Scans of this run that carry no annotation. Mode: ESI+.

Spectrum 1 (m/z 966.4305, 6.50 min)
m/z 966.4272;100 906.4175;46 922.0007;17 907.4084;14 465.2889;12 846.3717;12 855.6115;9 549.2434;9 468.1317;9 467.5616;9 255.1346;9 618.7581;9 441.2677;9 948.9715;9

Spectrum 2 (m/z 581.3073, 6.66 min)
m/z 581.3070;100 495.2295;18 179.1182;17 522.2635;16 223.0593;16 274.9670;16 220.1130;15 352.8286;14 568.3028;14 194.8918;14 180.0738;13 294.1263;13 515.2534;13 374.8878;13

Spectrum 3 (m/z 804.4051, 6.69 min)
m/z 281.1512;100 282.1590;21 280.1420;14 376.9542;13 539.4132;11 384.1863;10 579.6024;9 552.3160;9 547.6557;9 462.2607;9 288.8136;8 265.1166;8 482.2578;8 690.3636;8

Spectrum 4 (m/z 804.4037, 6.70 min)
m/z 281.1521;100 282.1576;18 747.6145;17 272.0923;16 636.1377;16 339.2870;15 475.2249;15 194.9937;15 582.7772;15 599.3363;15 691.0492;15 576.6971;14 802.5173;14 802.3239;12

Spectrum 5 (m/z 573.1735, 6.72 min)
m/z 573.1756;100 515.2550;18 337.2061;14 329.9331;14 465.7130;12 233.0816;12 280.9404;12 425.7168;12 404.0347;11 318.9959;11 204.8974;10 252.0518;10 486.3029;10 424.3629;10

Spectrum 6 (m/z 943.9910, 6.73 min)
m/z 943.9933;100 704.9664;21 301.9167;20 812.2259;18 498.9889;17 520.3701;16 604.5524;16 439.2643;16 386.2477;15 536.3203;14 888.3636;14 590.2322;14 535.4135;14 837.0823;13

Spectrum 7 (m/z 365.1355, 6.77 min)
m/z 365.1332;100 316.9701;13 259.1709;13 350.2704;10 202.1103;9 304.0912;9 218.0702;8 330.3174;7 303.0895;7 303.1288;7 249.1126;6

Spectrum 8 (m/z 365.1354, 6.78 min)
m/z 365.1322;100 234.1124;11 349.2740;10 285.3012;10 255.2076;9 190.0914;9 362.3138;9 284.2941;8 363.2824;7 357.2308;7 244.1037;7 211.0152;7 322.2105;7 226.1053;7

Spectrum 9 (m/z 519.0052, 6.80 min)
m/z 388.1996;100 433.4847;98 451.5044;91 345.2143;90 404.4877;76 223.1151;68 358.2393;68 443.1441;67 172.1256;65 233.1503;64 425.4672;61 516.2784;61 271.1986;59 354.9768;59

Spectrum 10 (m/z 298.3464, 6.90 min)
m/z 298.3488;100 214.1324;8 258.1505;7 197.1362;7 185.0784;6 282.2794;6 267.0056;5 282.3096;4 173.2242;4 264.8991;3 278.8621;3 283.6900;2

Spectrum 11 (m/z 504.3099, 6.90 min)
m/z 504.3043;100 403.2346;15 225.1088;15 168.0820;14 222.9470;14 227.1336;14 254.8828;14 319.9511;13 331.2050;12 338.8393;12 488.3317;11 237.0703;11 299.1819;10 417.3418;10

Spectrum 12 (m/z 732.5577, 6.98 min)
m/z 591.5320;100 592.5357;35 563.4973;29 354.3171;23 350.3050;22 189.0402;22 459.0855;22 487.4777;21 352.1818;20 194.9876;20 308.2952;17 353.1652;17 463.1796;17 433.0284;17

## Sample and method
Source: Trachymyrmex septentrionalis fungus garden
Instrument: maXis
Sample: extract: dichloromethane/methanol; material: fungus garden; method: C18 reversed phase, ESI, maXis Q-TOF
Study: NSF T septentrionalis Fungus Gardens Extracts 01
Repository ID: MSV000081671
